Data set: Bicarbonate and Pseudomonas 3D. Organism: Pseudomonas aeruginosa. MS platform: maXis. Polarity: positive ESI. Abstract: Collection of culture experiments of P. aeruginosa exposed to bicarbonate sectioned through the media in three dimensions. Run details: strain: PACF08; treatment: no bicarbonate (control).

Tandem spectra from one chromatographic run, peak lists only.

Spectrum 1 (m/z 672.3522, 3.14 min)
Vs [> 50 %] | 359.1567
S [20–50 %] | 197.1266 226.1198 262.1016 360.1595
M [5–20 %] | 115.0883 177.0855 215.1361 227.1246 245.0757 296.1964 342.1301 403.2107 458.2213 458.2702 458.3449 492.2383 672.3519

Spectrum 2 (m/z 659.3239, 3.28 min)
Vs [> 50 %] | 231.0979 316.1484
S [20–50 %] | 229.1161 232.1015 298.1377 311.1740
M [5–20 %] | 86.0981 102.0521 203.0665 211.1437 217.1191 242.1537 288.0685 300.1480 317.1469 329.2004 383.2299 424.2487

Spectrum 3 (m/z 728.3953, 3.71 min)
Vs [> 50 %] | 371.1928
S [20–50 %] | 217.1315 455.2617 728.4022
M [5–20 %] | 82.0679 120.0859 129.1337 211.1409 245.1262 246.1432 261.8285 274.1426 320.0515 329.0111 372.1955 372.2453 463.2009 633.1750

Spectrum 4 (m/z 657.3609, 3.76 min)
Vs [> 50 %] | 300.1526
S [20–50 %] | 203.0986
M [5–20 %] | 155.0781 174.0514 186.0639 217.1292 219.0914 227.1738 237.1106 285.1208 301.1583 371.6954 406.0821 435.0853 524.6284 553.9158 574.2494 657.3631

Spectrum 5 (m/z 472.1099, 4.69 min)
Vs [> 50 %] | 247.0489
S [20–50 %] | 248.0502
M [5–20 %] | 70.0607 82.0536 132.9935 143.0814 164.0169 183.0259 190.0767 213.0402 247.1580 250.0774 254.0422 266.0594 286.1825 357.1884 397.1270 470.1495

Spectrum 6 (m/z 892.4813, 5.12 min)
Vs [> 50 %] | 488.2967
M [5–20 %] | 140.0726 184.0733 233.0750 390.2636 430.2291 431.2935 466.3103 467.3138 489.3029 490.3040 509.0820 510.2875 589.2365 683.2112 687.1555 747.2078 771.3466

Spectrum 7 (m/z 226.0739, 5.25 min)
Vs [> 50 %] | 179.0596
M [5–20 %] | 84.9672 91.0535 120.9501 146.0978 152.0218 152.0469 153.0652 154.0481 169.0911 171.0743 180.0680 182.0668 182.0883 184.0733 193.0866 198.7851 212.0575

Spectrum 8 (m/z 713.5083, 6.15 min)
Vs [> 50 %] | 299.3063
S [20–50 %] | 282.2751 300.3085
M [5–20 %] | 119.0880 185.0779 201.1520 211.2014 235.1675 262.9102 273.1384 281.3334 301.2941 323.2170 367.2093 426.8094 437.1918 540.8003 575.4980

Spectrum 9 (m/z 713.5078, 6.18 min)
Vs [> 50 %] | 282.2790 299.3058
S [20–50 %] | 300.3100 437.1934
M [5–20 %] | 119.0869 159.0649 212.2110 281.1302 282.1353 283.2821 284.2835 296.2129 298.2154 299.3504 300.2007 301.1736 395.6940 438.1996

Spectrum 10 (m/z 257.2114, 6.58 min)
Vs [> 50 %] | 175.0623
S [20–50 %] | 146.0606 147.0669 159.0652 176.0684 188.0699
M [5–20 %] | 56.0817 59.0819 105.0337 112.1169 118.9190 128.0450 133.0507 136.9541 139.0277 155.0887 160.0895 186.0535

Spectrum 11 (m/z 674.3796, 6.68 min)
Vs [> 50 %] | 315.1070 381.2623 504.2527 527.3143 674.3816
S [20–50 %] | 128.0697 135.0785 197.9872 217.0511 319.2269 321.2475 351.3550 357.1959 379.3184 381.0665 382.2641 399.8250 503.2476

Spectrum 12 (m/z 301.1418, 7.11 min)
Vs [> 50 %] | 172.0747
S [20–50 %] | 91.0531 93.0692 105.0674 151.1116 159.0691
M [5–20 %] | 95.0890 117.0750 121.0968 133.1037 141.9352 158.9973 160.0694 163.1144 169.0835 172.1083 175.0620 220.2111

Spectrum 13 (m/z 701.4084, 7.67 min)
Vs [> 50 %] | 701.4109
S [20–50 %] | 184.0722 315.1083
M [5–20 %] | 211.1264 218.2215 316.1131 321.2407 333.1184 409.2922 410.2917 503.2444 555.3564 563.5016 564.5018
W [≤ 5 %] | 133.0876 173.0799 293.0874 306.9105

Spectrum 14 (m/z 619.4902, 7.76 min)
Vs [> 50 %] | 321.2393
S [20–50 %] | 322.2428
M [5–20 %] | 319.2271 323.2173 337.1119
W [≤ 5 %] | 132.1190 195.1722 203.0455 256.1246 258.2889 294.2179 317.1242 318.1906 320.2261 323.2543 349.2379 359.3176 366.2993

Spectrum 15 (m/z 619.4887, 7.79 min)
Vs [> 50 %] | 321.2406
S [20–50 %] | 322.2419
M [5–20 %] | 97.1012 135.0807 143.0764 149.0560 186.0800 210.1942 247.1724 256.9971 307.2304 319.2268 323.2271 328.2348 334.1474 350.2634 377.2614 421.2222

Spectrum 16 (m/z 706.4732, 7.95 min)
Vs [> 50 %] | 184.0725
S [20–50 %] | 247.2074 563.5019 564.5060
M [5–20 %] | 89.0615 124.9997 185.0737 206.9878 233.2294 325.2674 350.2624 351.2774 376.2414 381.2632 406.2802 406.3121 407.2741 565.5015

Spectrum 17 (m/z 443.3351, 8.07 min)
Vs [> 50 %] | 443.3344
M [5–20 %] | 95.0885 102.0644 111.0901 112.0750 116.0706 121.0619 136.0601 149.1388 187.0823 190.1674 203.1224 249.2242 271.2074 325.2294 331.6890 365.3726 373.3226

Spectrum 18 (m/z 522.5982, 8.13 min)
Vs [> 50 %] | 522.5977
M [5–20 %] | 89.0616 97.0604 177.1177 183.1204 184.0738 186.1266 188.0981 252.1642 252.7137 270.3143 271.3247 309.2346 351.3038 394.3478 418.2667 484.2719 507.2821

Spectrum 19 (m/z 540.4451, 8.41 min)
Vs [> 50 %] | 264.2696
S [20–50 %] | 133.0867 282.2827 282.3164 286.3138
M [5–20 %] | 89.0559 98.0991 111.1131 175.0969 177.1096 201.1693 225.2008 253.1528 263.1332 265.1322 283.1835 351.6834 474.1755

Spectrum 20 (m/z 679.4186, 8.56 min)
Vs [> 50 %] | 679.4171
M [5–20 %] | 184.0751 319.2669 321.2404 321.2779 322.2413 323.2297 323.2551 379.2834 677.3950
W [≤ 5 %] | 157.1305 264.2727 268.1304 323.1805 351.2465 351.2793 380.2854 675.0378

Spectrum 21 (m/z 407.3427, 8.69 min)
Vs [> 50 %] | 407.3425
M [5–20 %] | 123.0845 125.0008 133.1012 155.0862 156.9559 161.1274 168.0717 182.0873 183.0876 184.0730 185.0997 201.1662 264.2690 286.1252 405.3291
W [≤ 5 %] | 109.0669 134.9884

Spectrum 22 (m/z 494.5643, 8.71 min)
Vs [> 50 %] | 494.5641
M [5–20 %] | 137.0704 140.0703 140.1479 141.0790 143.0813 143.9696 155.0218 177.0883 182.1179 184.0707 185.0808 197.0765 270.3336 323.1958 415.3476 422.3328 439.8275

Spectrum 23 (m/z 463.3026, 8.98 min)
Vs [> 50 %] | 463.3008
S [20–50 %] | 199.0492 242.2822 461.3141
M [5–20 %] | 86.0941 95.0862 105.0112 109.1041 124.0876 147.0796 149.0995 163.1496 194.2400 240.1461 265.1712 290.1334 293.1820 417.3387

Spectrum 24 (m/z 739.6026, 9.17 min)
Vs [> 50 %] | 381.2978 599.5014
S [20–50 %] | 184.0758 313.2708 330.2761 379.2751 382.2987 600.5065
M [5–20 %] | 97.0660 127.1512 282.2790 286.3107 314.2776 367.2823 532.4290 558.4839 684.4967 737.5291

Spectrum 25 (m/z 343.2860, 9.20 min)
Vs [> 50 %] | 184.0736 264.2710
S [20–50 %] | 135.1177 326.3135
M [5–20 %] | 83.0885 96.0931 105.0683 115.0766 127.1094 149.0293 151.1046 178.1664 183.1682 204.1459 219.2089 285.2905 305.2309 324.3318

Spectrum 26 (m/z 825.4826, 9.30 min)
Vs [> 50 %] | 184.0735 305.9817
S [20–50 %] | 306.9858 725.5544 825.4850
M [5–20 %] | 104.1058 185.0728 186.0821 206.0536 251.1202 303.9919 306.0303 308.1692 364.1806 387.1958 517.4192 703.5799 723.5287

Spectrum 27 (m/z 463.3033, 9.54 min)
Vs [> 50 %] | 351.1770 463.3018
S [20–50 %] | 88.0750 216.1065 352.1842 375.3146
M [5–20 %] | 85.0975 121.0596 139.0255 141.0559 177.1281 205.1985 243.2847 296.1411 312.3250 366.3229 417.3640 460.3804

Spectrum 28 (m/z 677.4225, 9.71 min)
Vs [> 50 %] | 677.4252
S [20–50 %] | 235.0623
M [5–20 %] | 72.0885 78.9414 252.0975 253.0670 280.0983 286.1491 286.3066 307.2310 504.3352 505.2756 506.2794 617.3995 618.3925 674.4752 674.5172 675.4549

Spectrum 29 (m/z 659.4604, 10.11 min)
Vs [> 50 %] | 659.4645
S [20–50 %] | 239.0907 334.1407 353.2113 465.3367 599.4365
M [5–20 %] | 114.1298 125.1309 127.1581 166.1189 209.0809 269.1585 337.2328 383.1808 490.4060 520.6295 576.8011 578.5498

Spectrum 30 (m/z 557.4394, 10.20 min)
Vs [> 50 %] | 557.4371
M [5–20 %] | 81.0805 98.9791 101.0726 121.1033 124.0863 159.0374 163.1118 168.1227 197.0403 229.1406 255.2793 275.2025 447.3933 448.2809 458.4305 548.1390 555.5209
